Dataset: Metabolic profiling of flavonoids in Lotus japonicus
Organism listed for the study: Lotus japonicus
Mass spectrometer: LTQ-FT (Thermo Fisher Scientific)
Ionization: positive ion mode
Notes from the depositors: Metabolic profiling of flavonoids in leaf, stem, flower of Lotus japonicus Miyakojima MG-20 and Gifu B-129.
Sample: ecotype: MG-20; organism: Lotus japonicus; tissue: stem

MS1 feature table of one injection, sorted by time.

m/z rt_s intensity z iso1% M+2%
1120.6852 1769 7.2e3 - - -
367.2358 1769 6.7e3 3 70 -
886.2355 1777 2.4e4 - - -
454.1224 1777 2.1e4 - - -
443.1313 1777 1.7e4 - - -
454.1169 1777 8.9e3 - - -
305.1440 1777 7.5e3 - - -
270.1396 1777 4.5e3 - - -
224.7355 1777 2.8e3 - - -
374.8960 1780 1.3e4 - - -
1123.6060 1783 2.2e4 - - -
812.4204 1783 1.1e4 - - -
818.9144 1783 1.1e4 - - -
1083.2376 1786 1.7e4 - - -
821.9079 1786 1.2e4 - - -
1082.5688 1786 1.1e4 2 167 -
307.0924 1790 2.8e4 - - -
1082.7360 1790 1.7e4 3 104 -
541.4719 1790 1.4e4 - - -
541.5553 1790 9.9e3 - - -
1139.6087 1790 7.9e3 - - -
1123.5468 1790 6.9e3 - - -
649.6651 1790 6.7e3 - - -
551.3368 1790 6.4e3 - - -
375.2305 1790 5.8e3 - - -
252.2170 1790 5.6e3 - - -
1146.7113 1790 4.9e3 - - -
207.1591 1792 1.1e4 - - -
405.7104 1792 6.2e3 - - -
541.8060 1792 4.9e3 - - -
294.2639 1796 2.5e4 - - -
249.2036 1796 1.3e4 - - -
603.2402 1796 1.1e4 - - -
559.3683 1796 6.4e3 - - -
224.7345 1796 4.9e3 - - -
1122.6692 1796 4.6e3 - - -
1127.3098 1800 2.2e4 - - -
1289.4846 1800 1.1e4 - - -
367.2300 1800 6.2e3 3 82 -
250.2095 1804 1.0e4 - - -
207.1590 1804 6.7e3 - - -
1289.3420 1807 2.0e4 - - -
376.0322 1807 1.8e4 - - -
224.1857 1807 8.4e3 - - -
1289.1988 1811 1.4e4 - - -
562.1535 1815 2.3e4 - - -
378.1187 1815 1.3e4 - - -
540.1718 1815 7.5e3 - - -
378.0292 1823 2.0e4 - - -
818.9139 1823 9.3e3 - - -
260.1131 1823 5.7e3 - - -
381.0356 1826 6.6e3 - - -
203.0953 1826 6.2e3 - - -
865.2024 1830 1.6e4 - - -
267.2360 1830 9.5e3 - - -
609.2582 1830 5.8e3 - - -
374.5502 1830 3.9e3 - - -
405.7093 1838 5.0e3 - - -
1123.7406 1845 1.2e4 - - -
380.0274 1845 8.0e3 - - -
1146.7103 1845 7.6e3 - - -
203.0949 1845 4.3e3 - - -
304.6409 1849 2.3e4 2 38 -
1118.6818 1849 2.2e4 1 71 -
551.3436 1849 9.6e3 - - -
559.3540 1849 7.6e3 2 56 -
364.1054 1849 7.5e3 - - -
569.8280 1849 6.6e3 - - -
367.2300 1849 5.4e3 - - -
757.2194 1853 1.6e4 - - -
559.3625 1853 1.6e4 2 79 -
562.8361 1853 1.2e4 - - -
613.3215 1853 1.1e4 - - -
272.1915 1853 9.1e3 - - -
353.1413 1853 8.5e3 - - -
1101.6274 1853 7.1e3 - - -
203.0927 1853 6.4e3 - - -
1125.6096 1853 5.8e3 - - -
308.0009 1853 5.7e3 - - -
569.8220 1853 3.6e3 - - -
749.1708 1857 9.1e3 - - -
1123.5336 1857 5.9e3 - - -
1101.7601 1857 4.7e3 - - -
363.6048 1861 2.8e4 - - -
595.1659 1861 2.2e4 - - -
433.1132 1861 1.9e4 - - -
363.6009 1861 1.4e4 - - -
405.2034 1861 9.1e3 - - -
375.2310 1861 6.1e3 - - -
252.2170 1861 5.8e3 - - -
324.2072 1861 5.1e3 - - -
229.1411 1864 6.3e3 - - -
406.2438 1868 2.8e4 - - -
411.1990 1868 2.1e4 - - -
551.8548 1868 1.5e4 - - -
305.1431 1868 8.0e3 - - -
294.2640 1871 2.7e4 - - -
236.1833 1871 6.1e3 - - -
446.1660 1874 2.3e4 - - -
376.0332 1874 2.0e4 - - -
609.1458 1874 1.9e4 - - -
821.9080 1874 1.2e4 - - -
207.1591 1874 8.0e3 - - -
275.4239 1874 3.1e3 - - -
224.1856 1878 7.2e3 - - -
563.3449 1878 6.7e3 - - -
757.2192 1886 1.6e4 - - -
295.2672 1886 7.2e3 - - -
541.2821 1886 6.7e3 - - -
367.2323 1886 6.1e3 3 49 -
1140.6132 1886 4.4e3 - - -
865.2387 1890 2.5e4 - - -
378.0306 1890 2.1e4 1 18 -
451.1225 1890 9.8e3 - - -
270.1411 1890 3.8e3 - - -
1123.7998 1894 4.5e3 - - -
557.1982 1898 2.5e4 - - -
540.1718 1898 1.1e4 - - -
727.2085 1901 1.6e4 - - -
821.4065 1901 1.3e4 - - -
374.8996 1901 1.2e4 - - -
281.1729 1901 6.3e3 - - -
367.2298 1901 6.3e3 - - -
287.0697 1905 8.9e3 - - -
559.3684 1905 6.4e3 - - -
561.8644 1905 4.9e3 - - -
1118.6420 1905 3.6e3 - - -
305.5811 1909 1.6e4 - - -
305.5782 1909 8.5e3 - - -
405.7097 1909 6.0e3 - - -
203.0955 1909 5.9e3 - - -
570.3135 1909 3.0e3 - - -
723.2476 1912 1.9e4 - - -
718.2924 1912 1.8e4 - - -
378.0301 1912 1.7e4 - - -
683.2554 1912 1.4e4 - - -
391.2845 1912 1.1e4 - - -
270.1371 1912 3.3e3 - - -
377.0416 1918 2.2e4 - - -
415.1238 1918 1.2e4 - - -
1140.6110 1918 5.9e3 - - -
552.3548 1922 7.8e3 - - -
260.1128 1922 6.9e3 - - -
1125.7478 1922 3.3e3 - - -
475.1717 1926 2.3e4 - - -
562.1538 1926 1.0e4 - - -
1119.6837 1926 9.4e3 - - -
224.1857 1926 8.3e3 - - -
1087.6816 1926 7.4e3 - - -
1105.7104 1926 6.1e3 - - -
207.1591 1929 8.0e3 - - -
305.1427 1929 7.2e3 - - -
376.0330 1933 2.0e4 1 15 -
229.1407 1933 7.6e3 - - -
609.3000 1933 4.5e3 - - -
1101.6232 1933 3.7e3 - - -
224.7392 1933 2.9e3 - - -
363.1506 1937 3.7e3 - - -
1126.6451 1941 9.2e3 - - -
1123.5436 1941 5.9e3 - - -
203.0954 1945 5.8e3 - - -
270.1372 1945 5.7e3 - - -
405.7093 1945 5.1e3 - - -
562.3658 1945 3.7e3 - - -
919.3283 1949 1.7e4 - - -
562.8360 1949 1.3e4 - - -
308.0007 1949 6.3e3 - - -
367.5646 1949 4.0e3 - - -
270.1417 1949 3.3e3 - - -
294.2640 1953 2.3e4 - - -
551.3363 1953 5.1e3 - - -
570.8276 1956 1.3e4 - - -
1141.6601 1956 1.3e4 - - -
814.2774 1960 2.8e4 - - -
609.2586 1960 5.3e3 - - -
1124.8051 1960 4.7e3 - - -
922.2621 1964 2.0e4 - - -
250.2094 1964 8.6e3 - - -
304.6413 1968 2.2e4 - - -
540.6127 1968 1.7e4 - - -
260.1128 1968 4.8e3 - - -
914.2575 1972 1.9e4 - - -
294.2640 1979 2.3e4 - - -
757.2197 1979 1.9e4 - - -
378.0301 1979 1.6e4 - - -
1124.6113 1979 1.4e4 - - -
559.3541 1979 7.5e3 - - -
563.3378 1979 5.5e3 - - -
340.6389 1983 2.5e4 2 35 -
581.1503 1983 2.3e4 - - -
340.6355 1983 1.4e4 2 63 -
551.8475 1983 7.8e3 - - -
207.1590 1983 6.8e3 - - -
1123.7811 1983 6.7e3 - - -
609.2585 1983 6.1e3 - - -
605.6545 1985 2.3e4 2 50 -
744.2712 1985 2.2e4 - - -
617.1360 1985 2.1e4 - - -
298.0830 1985 1.6e4 - - -
433.1130 1985 1.6e4 - - -
1243.2440 1985 1.6e4 - - -
445.1344 1985 9.6e3 - - -
1123.5500 1985 5.7e3 - - -
1124.5394 1985 5.1e3 - - -
578.3117 1985 4.7e3 - - -
697.1613 1987 2.0e4 - - -
633.1213 1987 1.5e4 - - -
358.0867 1987 1.3e4 - - -
718.2743 1987 1.3e4 - - -
308.5744 1987 1.2e4 2 34 -
605.6442 1987 9.3e3 - - -
280.9229 1987 7.5e3 - - -
564.1715 1990 2.7e4 - - -
294.2640 1990 2.6e4 - - -
679.1186 1990 1.3e4 - - -
271.1847 1990 1.1e4 - - -
252.2167 1990 5.3e3 - - -
281.1727 1990 5.2e3 - - -
642.2399 1992 2.0e4 - - -
607.2026 1992 1.0e4 - - -
305.1422 1992 7.1e3 - - -
236.1839 1992 6.7e3 - - -
612.8196 1995 2.3e4 - - -
647.1952 1995 1.3e4 - - -
357.1160 1995 1.3e4 - - -
378.1298 1995 9.5e3 - - -
714.2614 1995 9.1e3 - - -
405.4542 1995 7.5e3 - - -
559.3691 1995 5.0e3 - - -
766.1771 1997 2.5e4 - - -
352.1604 1997 2.1e4 - - -
1103.6614 1997 1.1e4 - - -
786.3023 1997 1.1e4 - - -
1125.6116 1997 6.4e3 - - -
589.1922 2000 1.8e4 - - -
552.3550 2000 9.2e3 - - -
224.1856 2000 8.2e3 - - -
367.5682 2000 4.7e3 - - -
252.0867 2004 2.8e4 - - -
1147.7584 2004 2.1e4 1 49 -
391.2845 2004 1.0e4 - - -
405.7106 2004 6.5e3 - - -
1118.6821 2007 1.4e4 - - -
682.2810 2011 1.3e4 - - -
294.2639 2015 2.5e4 1 20 -
379.0388 2015 2.3e4 - - -
821.9084 2015 7.1e3 - - -
1119.6835 2019 1.0e4 1 54 -
559.8693 2019 5.4e3 - - -
786.3026 2023 1.5e4 - - -
377.0416 2030 2.4e4 - - -
376.0335 2030 2.1e4 - - -
250.2094 2030 1.1e4 - - -
433.1068 2030 5.7e3 - - -
757.2189 2032 2.5e4 - - -
617.1356 2032 2.5e4 - - -
605.6447 2032 2.4e4 2 47 -
1189.3253 2032 2.1e4 1 61 -
622.1259 2032 1.8e4 - - -
911.1905 2032 1.6e4 2 78 -
298.5850 2032 1.1e4 - - -
1228.2833 2032 1.1e4 - - -
403.7662 2032 9.2e3 - - -
403.7719 2032 7.9e3 - - -
595.1950 2034 1.9e4 - - -
297.5891 2034 1.6e4 - - -
595.1256 2034 1.5e4 - - -
818.4130 2034 1.2e4 - - -
1126.6454 2034 1.1e4 - - -
1124.7430 2034 8.4e3 - - -
294.2601 2034 4.7e3 - - -
378.0302 2037 2.0e4 - - -
308.5744 2037 2.0e4 - - -
308.5759 2037 1.9e4 - - -
1107.9959 2037 1.8e4 2 73 -
1124.6127 2037 1.6e4 - - -
1205.4493 2037 1.2e4 - - -
375.2307 2037 6.6e3 - - -
633.1221 2039 2.3e4 - - -
807.2369 2039 2.2e4 2 118 -
550.8413 2039 1.3e4 - - -
205.7166 2039 4.8e3 - - -
281.1679 2039 4.4e3 - - -
304.6434 2041 1.5e4 - - -
308.5713 2041 9.0e3 - - -
281.1705 2041 7.8e3 - - -
224.7345 2041 4.3e3 - - -
540.9471 2044 1.6e4 - - -
236.1840 2044 5.6e3 - - -
267.2359 2049 8.5e3 - - -
551.8444 2049 4.8e3 - - -
321.1444 2054 1.6e4 - - -
405.4602 2054 1.4e4 - - -
586.2536 2054 1.2e4 - - -
812.4199 2054 1.0e4 - - -
203.0931 2054 4.3e3 - - -
341.1377 2058 2.7e4 - - -
628.1989 2058 2.5e4 - - -
377.0417 2058 2.2e4 - - -
335.1329 2058 1.9e4 - - -
737.1971 2058 1.8e4 - - -
449.1082 2058 1.7e4 - - -
224.1857 2058 8.8e3 - - -
676.2133 2058 7.1e3 - - -
224.9355 2058 3.2e3 - - -
317.6148 2061 2.4e4 2 66 -
1137.0348 2061 2.4e4 - - -
672.2179 2061 2.2e4 - - -
691.2002 2061 1.8e4 - - -
559.8642 2061 9.4e3 - - -
366.6126 2061 8.7e3 - - -
211.7439 2061 7.0e3 - - -
1087.6833 2061 5.9e3 - - -
1139.6075 2061 5.2e3 - - -
495.1840 2063 2.4e4 - - -
510.2182 2063 2.1e4 - - -
376.0323 2063 1.8e4 - - -
515.1738 2063 1.5e4 - - -
493.1919 2063 1.3e4 - - -
250.2094 2063 9.2e3 - - -
305.1442 2063 7.0e3 - - -
224.7347 2063 5.2e3 - - -
224.1855 2069 9.4e3 - - -
280.9229 2069 6.9e3 - - -
433.1220 2072 2.5e4 - - -
428.1668 2072 2.3e4 - - -
1019.4149 2072 1.6e4 - - -
559.8557 2072 5.0e3 - - -
1146.7093 2072 3.4e3 - - -
510.1795 2076 2.2e4 - - -
376.0323 2076 1.7e4 - - -
270.1373 2076 4.7e3 - - -
933.2669 2079 1.9e4 1 55 -
305.1426 2082 7.7e3 - - -
433.1134 2082 6.8e3 - - -
814.2764 2084 1.9e4 - - -
224.1856 2084 1.1e4 - - -
903.2553 2087 1.1e4 - - -
552.3546 2087 8.8e3 - - -
367.2380 2087 4.9e3 - - -
703.2591 2089 1.7e4 - - -
576.2291 2089 1.2e4 - - -
665.2449 2092 2.3e4 - - -
681.2614 2092 1.7e4 - - -
371.1494 2092 1.2e4 - - -
207.1591 2092 7.4e3 - - -
812.4220 2092 6.9e3 - - -
810.3779 2092 4.9e3 - - -
1120.6898 2092 4.9e3 - - -
549.2548 2095 2.7e4 - - -
774.2824 2095 2.2e4 - - -
611.1482 2095 1.3e4 - - -
809.2483 2099 2.6e4 1 22 -
492.2445 2099 1.7e4 - - -
1116.3315 2099 1.4e4 - - -
811.3963 2099 1.1e4 - - -
791.2376 2099 1.0e4 - - -
497.1998 2099 7.4e3 - - -
224.1856 2102 1.0e4 - - -
769.2555 2102 9.9e3 - - -
1102.6290 2102 3.6e3 - - -
763.2071 2106 2.7e4 1 37 -
562.8356 2106 1.4e4 - - -
433.1133 2106 7.8e3 - - -
250.2093 2110 8.4e3 - - -
609.2580 2110 6.2e3 - - -
1123.7981 2110 4.9e3 - - -
695.1464 2114 2.4e4 - - -
570.8279 2114 1.0e4 - - -
1129.3419 2114 7.5e3 - - -
559.3689 2114 6.3e3 - - -
805.2168 2118 2.0e4 - - -
934.2819 2118 1.8e4 - - -
378.0262 2118 4.7e3 - - -
281.1741 2118 4.6e3 - - -
1140.6088 2118 3.5e3 - - -
1123.6063 2122 1.8e4 - - -
683.2922 2122 1.4e4 - - -
250.2094 2122 1.1e4 - - -
374.5499 2122 4.4e3 - - -
405.2082 2126 1.7e4 - - -
540.6128 2129 1.4e4 - - -
367.2339 2129 5.7e3 - - -
379.0333 2129 3.6e3 - - -
1163.0643 2133 2.6e4 2 164 -
374.8996 2133 1.3e4 - - -
563.3359 2133 6.4e3 - - -
252.2168 2133 5.9e3 - - -
610.2134 2133 5.7e3 - - -
1123.5537 2133 5.6e3 - - -
1163.3496 2133 3.9e3 - - -
377.0417 2137 2.5e4 - - -
1289.4390 2137 1.4e4 - - -
510.1792 2137 1.2e4 - - -
251.5961 2137 9.7e3 - - -
1129.4743 2137 9.0e3 - - -
405.7099 2137 6.9e3 - - -
382.0295 2137 6.8e3 - - -
640.2240 2139 2.2e4 - - -
670.2344 2139 1.8e4 - - -
